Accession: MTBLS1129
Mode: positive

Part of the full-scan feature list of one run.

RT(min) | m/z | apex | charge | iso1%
0.03 | 194.154 | 6.3e3 | - | -
0.08 | 273.958 | 1.3e4 | - | -
0.10 | 218.151 | 1.9e4 | - | -
0.10 | 220.169 | 5.7e3 | - | -
0.11 | 185.559 | 4.5e3 | - | -
0.12 | 126.989 | 4.3e3 | - | -
0.18 | 184.005 | 4.9e3 | - | -
0.20 | 231.910 | 5.8e3 | - | -
0.23 | 231.907 | 5.6e3 | - | -
0.24 | 220.169 | 5.4e3 | - | -
0.24 | 218.977 | 4.5e3 | - | -
0.25 | 231.910 | 5.9e3 | - | -
0.26 | 272.936 | 6.0e3 | - | -
0.26 | 220.026 | 6.4e3 | - | -
0.26 | 232.927 | 5.8e3 | - | -
0.26 | 236.999 | 4.5e3 | - | -
0.27 | 295.121 | 2.3e4 | 1 | 12
0.27 | 273.958 | 1.4e4 | - | -
0.27 | 305.151 | 1.3e4 | 1 | 12
0.27 | 259.143 | 1.0e4 | - | -
0.27 | 232.930 | 6.2e3 | - | -
0.27 | 301.116 | 4.8e3 | - | -
0.28 | 265.146 | 3.4e4 | - | -
0.28 | 267.146 | 1.3e4 | - | -
0.29 | 146.164 | 4.4e4 | 1 | 8
0.29 | 112.111 | 3.7e4 | 1 | 7
0.29 | 208.088 | 4.7e3 | - | -
0.30 | 187.057 | 2.6e4 | 1 | 17
0.30 | 257.979 | 2.1e4 | - | -
0.30 | 126.998 | 8.9e3 | - | -
0.30 | 145.008 | 8.1e3 | - | -
0.30 | 168.025 | 7.8e3 | - | -
0.30 | 274.968 | 7.4e3 | - | -
0.30 | 245.234 | 6.2e3 | - | -
0.30 | 159.562 | 5.2e3 | - | -
0.30 | 186.037 | 5.1e3 | - | -
0.30 | 256.954 | 4.7e3 | - | -
0.30 | 239.032 | 4.5e3 | - | -
0.31 | 151.036 | 2.5e4 | 1 | 16
0.31 | 82.013 | 2.4e4 | - | -
0.31 | 239.969 | 1.7e4 | - | -
0.31 | 198.941 | 1.7e4 | - | -
0.31 | 169.046 | 1.6e4 | - | -
0.31 | 225.991 | 1.5e4 | - | -
0.31 | 146.029 | 1.4e4 | - | -
0.31 | 262.010 | 9.4e3 | - | -
0.31 | 323.094 | 8.2e3 | - | -
0.31 | 168.566 | 8.0e3 | - | -
0.31 | 124.040 | 7.7e3 | - | -
0.31 | 125.037 | 7.4e3 | - | -
0.31 | 341.104 | 6.2e3 | - | -
0.31 | 73.531 | 5.5e3 | - | -
0.31 | 109.075 | 7.2e3 | - | -
0.31 | 126.101 | 5.8e3 | - | -
0.32 | 84.080 | 3.9e4 | - | -
0.32 | 317.053 | 5.3e3 | - | -
0.32 | 298.190 | 4.5e3 | - | -
0.32 | 191.077 | 4.8e4 | - | -
0.32 | 420.972 | 4.4e4 | - | -
0.32 | 404.998 | 3.8e4 | - | -
0.32 | 459.105 | 3.2e4 | - | -
0.32 | 443.130 | 2.4e4 | - | -
0.32 | 304.897 | 2.3e4 | - | -
0.32 | 436.948 | 2.1e4 | - | -
0.32 | 169.095 | 1.5e4 | - | -
0.32 | 391.117 | 1.2e4 | - | -
0.33 | 343.029 | 4.5e4 | - | -
0.33 | 594.920 | 4.4e4 | - | -
0.33 | 320.872 | 4.2e4 | - | -
0.33 | 336.847 | 3.6e4 | - | -
0.33 | 291.015 | 3.2e4 | - | -
0.33 | 510.955 | 3.1e4 | - | -
0.33 | 610.892 | 2.8e4 | - | -
0.33 | 376.975 | 1.7e4 | - | -
0.33 | 562.968 | 1.4e4 | - | -
0.33 | 361.002 | 1.3e4 | - | -
0.33 | 188.175 | 1.1e4 | - | -
0.33 | 200.041 | 6.7e3 | - | -
0.33 | 646.936 | 6.7e3 | - | -
0.33 | 678.880 | 6.4e3 | - | -
0.33 | 540.814 | 5.5e3 | - | -
0.33 | 327.056 | 5.3e3 | - | -
0.33 | 205.157 | 4.6e3 | - | -
0.33 | 624.937 | 4.5e3 | - | -
0.33 | 388.860 | 4.5e3 | - | -
0.33 | 442.802 | 4.8e4 | - | -
0.33 | 216.017 | 4.4e4 | - | -
0.33 | 526.765 | 3.6e4 | - | -
0.33 | 358.840 | 3.5e4 | - | -
0.33 | 292.849 | 2.9e4 | - | -
0.33 | 562.804 | 2.7e4 | - | -
0.33 | 578.780 | 2.6e4 | - | -
0.33 | 342.864 | 2.6e4 | - | -
0.33 | 390.951 | 2.4e4 | - | -
0.33 | 496.815 | 2.3e4 | - | -
0.33 | 394.878 | 2.2e4 | - | -
0.33 | 124.922 | 2.2e4 | - | -
0.33 | 428.826 | 2.1e4 | - | -
0.33 | 306.988 | 2.1e4 | - | -
0.33 | 402.985 | 2.1e4 | - | -
0.33 | 387.009 | 2.1e4 | - | -
0.33 | 219.083 | 1.6e4 | - | -
0.33 | 444.799 | 1.6e4 | - | -
0.33 | 528.763 | 1.4e4 | - | -
0.33 | 614.818 | 6.5e3 | - | -
0.33 | 487.111 | 6.3e3 | - | -
0.33 | 371.035 | 6.2e3 | - | -
0.33 | 171.148 | 4.5e3 | - | -
0.34 | 253.030 | 3.5e4 | - | -
0.34 | 213.076 | 3.1e4 | - | -
0.34 | 334.996 | 1.2e4 | - | -
0.34 | 197.101 | 7.4e3 | - | -
0.34 | 212.853 | 4.2e4 | - | -
0.34 | 259.987 | 3.5e4 | - | -
0.34 | 196.878 | 2.5e4 | - | -
0.34 | 203.932 | 1.8e4 | - | -
0.34 | 196.049 | 1.2e4 | - | -
0.34 | 217.937 | 1.0e4 | - | -
0.34 | 180.905 | 6.4e3 | - | -
0.35 | 224.029 | 4.9e4 | - | -
0.35 | 158.092 | 4.6e4 | - | -
0.35 | 364.911 | 3.3e4 | - | -
0.35 | 146.981 | 2.0e4 | - | -
0.35 | 366.906 | 1.0e4 | - | -
0.35 | 380.913 | 8.1e3 | - | -
0.35 | 157.108 | 7.9e3 | - | -
0.35 | 263.015 | 7.1e3 | - | -
0.35 | 379.945 | 6.1e3 | - | -
0.35 | 385.005 | 4.9e4 | - | -
0.35 | 156.076 | 3.8e4 | - | -
0.35 | 348.936 | 3.3e4 | - | -
0.35 | 110.071 | 3.0e4 | - | -
0.35 | 246.090 | 2.9e4 | - | -
0.35 | 353.057 | 2.1e4 | - | -
0.35 | 185.959 | 2.0e4 | - | -
0.35 | 532.004 | 2.0e4 | - | -
0.35 | 137.071 | 1.8e4 | - | -
0.35 | 332.959 | 1.8e4 | - | -
0.35 | 189.136 | 1.7e4 | - | -
0.35 | 495.935 | 1.4e4 | - | -
0.35 | 389.128 | 1.3e4 | - | -
0.35 | 331.072 | 1.2e4 | - | -
0.35 | 278.987 | 1.0e4 | - | -
0.35 | 169.986 | 1.0e4 | - | -
0.35 | 341.990 | 9.1e3 | - | -
0.35 | 350.932 | 7.0e3 | - | -
0.35 | 280.095 | 6.5e3 | - | -
0.35 | 399.147 | 5.9e3 | - | -
0.35 | 534.003 | 4.3e3 | - | -
0.36 | 124.999 | 4.5e4 | - | -
0.36 | 241.032 | 3.4e4 | 1 | 8
0.36 | 414.007 | 1.3e4 | - | -
0.36 | 347.037 | 1.2e4 | - | -
0.36 | 86.096 | 1.1e4 | - | -
0.36 | 510.015 | 8.3e3 | - | -
0.36 | 272.092 | 8.0e3 | - | -
0.36 | 488.061 | 6.5e3 | - | -
0.36 | 494.038 | 6.3e3 | - | -
0.36 | 103.038 | 6.0e3 | - | -
0.36 | 304.163 | 5.6e3 | - | -
0.36 | 467.970 | 5.4e3 | - | -
0.36 | 159.077 | 3.2e4 | - | -
0.36 | 84.043 | 2.5e4 | - | -
0.36 | 126.021 | 2.0e4 | - | -
0.36 | 298.995 | 1.0e4 | - | -
0.36 | 255.065 | 7.0e3 | - | -
0.36 | 335.077 | 6.4e3 | - | -
0.36 | 908.279 | 6.3e3 | 1 | 34
0.36 | 409.003 | 5.2e3 | - | -
0.36 | 549.058 | 5.1e3 | - | -
0.36 | 565.035 | 4.3e3 | - | -
0.36 | 482.973 | 4.3e3 | - | -
0.37 | 527.075 | 2.5e4 | 1 | 19
0.37 | 370.076 | 2.1e4 | - | -
0.37 | 344.090 | 1.8e4 | - | -
0.37 | 340.022 | 7.3e3 | - | -
0.37 | 408.034 | 6.8e3 | - | -
0.37 | 324.053 | 5.8e3 | - | -
0.37 | 320.000 | 5.4e3 | - | -
0.37 | 80.972 | 5.0e3 | - | -
0.37 | 417.978 | 4.4e3 | - | -
0.37 | 114.065 | 2.1e4 | - | -
0.37 | 746.223 | 2.1e4 | 1 | 22
0.37 | 129.065 | 2.0e4 | - | -
0.37 | 261.104 | 1.7e4 | - | -
0.37 | 730.248 | 1.5e4 | 1 | 26
0.37 | 219.050 | 1.1e4 | - | -
0.37 | 381.965 | 6.1e3 | - | -
0.38 | 204.152 | 4.2e4 | - | -
0.38 | 449.081 | 2.6e4 | - | -
0.38 | 264.121 | 2.2e4 | - | -
0.38 | 228.978 | 1.7e4 | - | -
0.38 | 138.054 | 1.2e4 | - | -
0.38 | 262.103 | 1.1e4 | - | -
0.38 | 274.093 | 1.1e4 | - | -
0.38 | 332.098 | 9.8e3 | - | -
0.38 | 584.167 | 9.6e3 | 1 | 21
0.38 | 158.128 | 7.9e3 | - | -
0.38 | 487.033 | 7.4e3 | - | -
0.38 | 171.148 | 6.7e3 | - | -
